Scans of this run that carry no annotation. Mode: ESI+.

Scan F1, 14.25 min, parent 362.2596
strong (>30%): 112.029 131.003 307.196 325.207 362.259
medium (5-30%): 83.086 103.024 223.051

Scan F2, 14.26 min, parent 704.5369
strong (>30%): 365.267
medium (5-30%): 237.145 362.260 533.396

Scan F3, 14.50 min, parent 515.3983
strong (>30%): 112.029 231.145 350.259
medium (5-30%): 131.003 223.050 295.196 313.206 387.241 515.396

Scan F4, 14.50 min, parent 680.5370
strong (>30%): 231.144 350.259 353.267
medium (5-30%): 112.029 515.396

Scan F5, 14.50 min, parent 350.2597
strong (>30%): 112.029 131.002 350.259
medium (5-30%): 81.010 84.015 95.086 231.144 295.196 313.206

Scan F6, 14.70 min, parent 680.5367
strong (>30%): 350.259 353.267
medium (5-30%): 231.144 350.761 354.271 515.396

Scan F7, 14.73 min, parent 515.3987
strong (>30%): 112.029 231.144 350.258 515.395
medium (5-30%): 85.101 131.002 240.149 295.195 313.206 331.216 387.243

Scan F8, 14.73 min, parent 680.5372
strong (>30%): 350.258 353.266
medium (5-30%): 231.144 515.395

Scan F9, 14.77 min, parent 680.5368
strong (>30%): 350.259 353.267
medium (5-30%): 115.087 231.144 515.396

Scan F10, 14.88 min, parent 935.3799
strong (>30%): 935.379
medium (5-30%): 155.071 933.397
weak (<5%): 241.109 367.139 453.174 539.214 797.320

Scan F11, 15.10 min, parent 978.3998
strong (>30%): 978.398
medium (5-30%): 155.071 976.421
weak (<5%): 173.083

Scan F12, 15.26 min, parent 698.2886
strong (>30%): 119.086 159.118 174.142 698.283
medium (5-30%): 105.071 393.088

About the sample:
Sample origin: Burkholderia cenocepacia
Mass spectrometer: impact II
Study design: Three clinical Burkholderia cenocepacia strains were grown in synthetic cystic fibrosis sputum medium (SCFM2) and LB, with or without trimethoprim, and harvested at 24 and 48 h. The study compares secondary metabolite production across medium, antibiotic and strain.
Extract: ethyl acetate liquid-liquid
Strain: C5424
Medium: SCFM2
Dose: 30 uM
Time: 24 h
Title: Burkholderia trimethoprim SCFM2vsLB
MassIVE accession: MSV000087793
